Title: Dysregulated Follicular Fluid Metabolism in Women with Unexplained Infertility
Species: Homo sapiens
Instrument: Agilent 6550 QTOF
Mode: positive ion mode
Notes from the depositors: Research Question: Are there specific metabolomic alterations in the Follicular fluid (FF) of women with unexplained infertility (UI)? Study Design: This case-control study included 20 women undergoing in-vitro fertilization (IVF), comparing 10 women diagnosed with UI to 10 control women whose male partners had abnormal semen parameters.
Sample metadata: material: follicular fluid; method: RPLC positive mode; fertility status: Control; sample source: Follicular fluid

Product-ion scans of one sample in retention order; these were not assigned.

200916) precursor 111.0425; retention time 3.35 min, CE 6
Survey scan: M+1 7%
110.0695/3, 111.0424/100, 111.0787/3

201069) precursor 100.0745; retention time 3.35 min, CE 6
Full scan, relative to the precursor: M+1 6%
100.0742/100

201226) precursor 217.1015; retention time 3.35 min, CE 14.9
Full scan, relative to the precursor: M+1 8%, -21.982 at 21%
114.9834/12, 118.0842/5, 127.9528/3
130.1195/3, 140.9549/3, 144.1020/3
158.0798/6, 158.9706/6, 198.9280/4
217.1010/100

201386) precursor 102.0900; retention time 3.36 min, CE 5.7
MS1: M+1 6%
102.0443/1, 102.0902/100, 102.1285/2

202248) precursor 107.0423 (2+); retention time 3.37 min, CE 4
106.0405/3, 106.8994/5, 107.0472/63
107.0834/44, 107.3066/9, 108.0411/15
108.0794/100

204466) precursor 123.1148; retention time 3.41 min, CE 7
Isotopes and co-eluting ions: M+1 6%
103.9529/7, 107.0696/8, 107.0832/12
123.1155/100

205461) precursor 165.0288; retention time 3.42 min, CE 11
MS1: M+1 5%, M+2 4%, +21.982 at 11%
103.0509/4, 107.0412/15, 109.0739/6
119.0476/3, 119.0827/8, 120.0793/72
122.9819/6, 123.0978/3, 149.0393/3
165.0289/100

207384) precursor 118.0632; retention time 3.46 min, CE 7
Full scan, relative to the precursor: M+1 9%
103.0500/1, 118.0630/100

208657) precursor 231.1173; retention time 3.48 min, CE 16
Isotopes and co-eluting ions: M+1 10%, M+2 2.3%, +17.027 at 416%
100.0742/100, 114.0893/9, 114.9463/6
114.9685/5, 115.0201/4, 116.9926/6
149.0908/5, 212.1709/4, 213.1583/4
231.1172/68

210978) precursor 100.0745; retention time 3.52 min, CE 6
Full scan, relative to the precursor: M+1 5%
100.0739/100, 100.1115/2

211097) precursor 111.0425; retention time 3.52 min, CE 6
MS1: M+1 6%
111.0425/100, 111.0779/11

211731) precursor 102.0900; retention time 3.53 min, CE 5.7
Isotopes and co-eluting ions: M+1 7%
101.0783/11, 102.0898/100, 102.1251/8
102.3048/2

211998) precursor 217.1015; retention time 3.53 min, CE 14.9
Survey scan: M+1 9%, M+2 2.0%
103.0284/6, 105.0672/6, 114.9818/19
118.0844/50, 127.0983/5, 142.0438/7
144.0979/7, 158.9724/7, 159.0630/27
217.1010/100

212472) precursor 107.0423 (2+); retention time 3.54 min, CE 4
109.0741/100, 109.0998/42, 110.0623/18

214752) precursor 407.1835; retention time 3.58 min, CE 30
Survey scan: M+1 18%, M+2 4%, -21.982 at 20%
127.0824/2, 129.1024/2, 187.1500/5
188.0661/2, 189.0749/4, 209.0021/1
242.9827/2, 298.8130/1, 311.8558/4
407.1835/100

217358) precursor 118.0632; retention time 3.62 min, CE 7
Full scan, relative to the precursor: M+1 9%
101.0144/2, 118.0631/100

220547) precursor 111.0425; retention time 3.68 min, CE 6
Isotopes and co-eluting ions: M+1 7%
111.0428/100, 111.0776/9, 111.1134/2

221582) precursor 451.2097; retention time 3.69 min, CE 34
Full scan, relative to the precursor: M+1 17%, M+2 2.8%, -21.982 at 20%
102.0901/4, 111.0700/2, 151.0788/2
250.8635/3, 282.1252/4, 298.8073/5
364.1507/3, 386.9256/5, 432.1848/2
451.2103/100

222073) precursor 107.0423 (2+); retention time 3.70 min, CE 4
109.0710/28, 109.0970/100, 111.0767/26

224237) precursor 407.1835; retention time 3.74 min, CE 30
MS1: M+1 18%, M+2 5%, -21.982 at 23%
122.0234/2, 142.9965/2, 144.0778/2
152.9890/2, 189.0700/3, 231.0643/3
320.1991/4, 345.1576/2, 405.1662/3
407.1828/100

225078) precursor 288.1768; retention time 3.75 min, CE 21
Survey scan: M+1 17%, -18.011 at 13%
103.0920/6, 107.0836/4, 123.1021/5
124.1096/39, 132.0627/19, 217.1000/5
228.1562/100, 229.1599/8, 253.1404/4
288.1764/8

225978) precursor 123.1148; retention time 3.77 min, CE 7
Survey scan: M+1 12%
103.9566/5, 104.0687/2, 107.0399/5
109.0380/5, 109.0868/4, 123.1147/100

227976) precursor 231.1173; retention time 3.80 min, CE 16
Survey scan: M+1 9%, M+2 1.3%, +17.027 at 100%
100.0743/14, 102.0871/3, 103.0883/2
115.0051/2, 131.9252/2, 143.0644/2
154.0725/2, 170.9962/2, 184.1415/2
231.1168/100

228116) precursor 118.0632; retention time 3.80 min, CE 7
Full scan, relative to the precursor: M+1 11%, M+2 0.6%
101.9705/2, 118.0639/100

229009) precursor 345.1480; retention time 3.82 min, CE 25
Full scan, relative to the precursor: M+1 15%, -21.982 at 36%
102.0903/5, 103.0373/3, 118.0715/2
126.0556/2, 157.0444/2, 226.9641/3
249.0862/2, 271.9966/2, 328.1165/2
345.1477/100

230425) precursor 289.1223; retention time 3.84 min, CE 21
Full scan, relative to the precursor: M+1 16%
123.1123/3, 124.1099/37, 125.1140/6
132.0624/18, 142.1209/4, 228.1563/100
229.1602/13, 231.1164/4, 259.1102/2
289.1216/32

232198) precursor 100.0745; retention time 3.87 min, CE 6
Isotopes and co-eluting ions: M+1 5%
100.0742/100

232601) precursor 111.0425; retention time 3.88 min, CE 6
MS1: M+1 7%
110.0689/2, 111.0422/100, 111.0793/6
111.1171/1

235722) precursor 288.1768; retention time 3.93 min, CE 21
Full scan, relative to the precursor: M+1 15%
102.0527/3, 102.0900/4, 107.0814/6
124.1099/40, 132.0634/19, 182.9689/4
228.1562/100, 229.1595/15, 231.1151/4
288.1782/5

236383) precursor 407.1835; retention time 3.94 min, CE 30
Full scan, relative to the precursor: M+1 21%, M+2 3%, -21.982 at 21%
115.0826/4, 141.0992/4, 161.0932/2
164.0783/3, 206.0342/3, 289.0688/3
321.1861/3, 386.6738/3, 405.1639/5
407.1838/100
